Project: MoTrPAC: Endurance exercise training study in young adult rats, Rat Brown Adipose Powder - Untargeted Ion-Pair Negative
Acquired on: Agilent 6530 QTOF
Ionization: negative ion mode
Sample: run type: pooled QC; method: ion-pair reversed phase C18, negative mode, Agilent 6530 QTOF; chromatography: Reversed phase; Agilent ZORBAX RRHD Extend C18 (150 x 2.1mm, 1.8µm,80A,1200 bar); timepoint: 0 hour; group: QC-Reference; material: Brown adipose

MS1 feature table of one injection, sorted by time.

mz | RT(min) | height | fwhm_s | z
368.154 | 0.78 | 1.8e3 | 28 | -
604.962 | 0.81 | 1.9e3 | 14 | -
540.970 | 0.83 | 3.7e3 | 27 | -
358.964 | 0.83 | 2.1e3 | 34 | -
552.888 | 0.86 | 4.0e3 | 46 | -
680.960 | 0.86 | 2.7e3 | 47 | -
554.884 | 0.86 | 2.0e3 | 36 | -
99.926 | 0.88 | 2.6e3 | 10 | -
536.919 | 0.88 | 2.5e3 | 10 | -
258.993 | 0.88 | 2.3e3 | 39 | -
640.950 | 0.88 | 2.2e3 | 19 | -
1037.931 | 0.89 | 3.0e3 | 31 | -
354.942 | 0.89 | 2.1e3 | 28 | -
212.920 | 0.89 | 1.9e3 | 6 | -
632.953 | 0.94 | 1.8e3 | 22 | -
216.854 | 0.96 | 2.2e3 | 15 | -
158.939 | 0.98 | 4.6e3 | 21 | -
449.024 | 1.01 | 6.1e3 | 5 | -
792.997 | 1.01 | 6.1e3 | 5 | -
1038.997 | 1.01 | 6.1e3 | 4 | -
711.000 | 1.01 | 5.8e3 | 5 | -
874.997 | 1.01 | 5.5e3 | 5 | -
824.957 | 1.01 | 4.7e3 | 4 | -
906.954 | 1.01 | 4.6e3 | 5 | -
742.953 | 1.01 | 4.5e3 | 6 | -
1056.987 | 1.01 | 4.4e3 | 5 | -
660.952 | 1.01 | 4.3e3 | 4 | -
542.955 | 1.01 | 3.4e3 | 8 | -
126.999 | 1.01 | 3.4e3 | 3 | -
547.000 | 1.01 | 2.8e3 | 4 | -
972.976 | 1.03 | 6.6e3 | 5 | -
1149.985 | 1.03 | 6.6e3 | 5 | -
560.976 | 1.03 | 6.5e3 | 6 | -
478.973 | 1.03 | 6.0e3 | 9 | -
1150.967 | 1.03 | 5.9e3 | 6 | -
1133.007 | 1.03 | 5.1e3 | 5 | -
740.952 | 1.03 | 4.1e3 | 9 | -
822.953 | 1.03 | 3.9e3 | 6 | -
1171.985 | 1.03 | 3.5e3 | 9 | -
1191.485 | 1.03 | 3.5e3 | 5 | -
804.930 | 1.03 | 3.1e3 | 7 | -
899.002 | 1.03 | 3.0e3 | 6 | -
864.938 | 1.03 | 2.8e3 | 7 | -
1068.961 | 1.04 | 5.7e3 | 5 | -
1141.499 | 1.04 | 5.4e3 | 5 | -
307.021 | 1.04 | 5.3e3 | 5 | -
1060.504 | 1.04 | 2.7e3 | 7 | -
718.026 | 1.04 | 2.7e3 | 4 | -
815.999 | 1.06 | 7.3e3 | 5 | -
156.989 | 1.06 | 6.9e3 | 12 | -
321.993 | 1.06 | 6.1e3 | 4 | -
986.959 | 1.06 | 5.0e3 | 6 | -
995.975 | 1.08 | 7.3e3 | 5 | -
898.000 | 1.08 | 6.5e3 | 5 | -
993.475 | 1.08 | 6.3e3 | 4 | -
1068.489 | 1.08 | 4.1e3 | 4 | -
1076.478 | 1.08 | 4.0e3 | 4 | -
981.076 | 1.08 | 3.5e3 | 4 | -
1010.515 | 1.09 | 3.0e3 | 6 | -
1011.967 | 1.11 | 6.3e3 | 9 | -
1016.950 | 1.11 | 3.5e3 | 7 | -
1051.993 | 1.11 | 2.3e3 | 7 | -
1062.021 | 1.13 | 5.2e3 | 5 | -
1117.989 | 1.14 | 6.4e3 | 6 | -
422.050 | 1.14 | 5.5e3 | 5 | -
888.992 | 1.14 | 5.5e3 | 5 | -
743.065 | 1.14 | 5.5e3 | 4 | -
227.100 | 1.14 | 4.9e3 | 5 | -
602.030 | 1.14 | 4.9e3 | 4 | -
504.054 | 1.14 | 4.4e3 | 4 | -
520.027 | 1.14 | 4.2e3 | 4 | -
438.026 | 1.14 | 3.7e3 | 4 | -
806.992 | 1.16 | 7.4e3 | 5 | -
677.036 | 1.16 | 7.2e3 | 4 | -
595.033 | 1.16 | 7.1e3 | 5 | -
661.063 | 1.16 | 6.6e3 | 3 | -
804.944 | 1.16 | 6.4e3 | 3 | -
497.058 | 1.16 | 6.4e3 | 5 | -
783.019 | 1.16 | 6.0e3 | 4 | -
988.973 | 1.16 | 5.8e3 | 3 | -
579.061 | 1.16 | 5.8e3 | 4 | -
415.055 | 1.16 | 5.5e3 | 5 | -
1054.987 | 1.16 | 5.5e3 | 5 | -
996.993 | 1.16 | 5.1e3 | 4 | -
822.966 | 1.16 | 4.9e3 | 5 | -
904.970 | 1.16 | 4.7e3 | 5 | -
513.033 | 1.16 | 4.6e3 | 5 | -
890.987 | 1.16 | 4.6e3 | 4 | -
1078.986 | 1.16 | 4.0e3 | 4 | -
154.062 | 1.18 | 7.3e3 | 6 | -
808.989 | 1.18 | 6.4e3 | 7 | -
169.048 | 1.18 | 4.5e3 | 6 | -
740.963 | 1.18 | 4.3e3 | 5 | -
254.088 | 1.21 | 6.8e3 | 4 | -
107.045 | 1.21 | 2.7e3 | 5 | -
150.079 | 1.23 | 5.1e3 | 8 | -
542.215 | 1.23 | 4.5e3 | 3 | -
292.057 | 1.23 | 4.2e3 | 3 | -
268.104 | 1.23 | 4.0e3 | 7 | -
285.111 | 1.23 | 3.1e3 | 5 | -
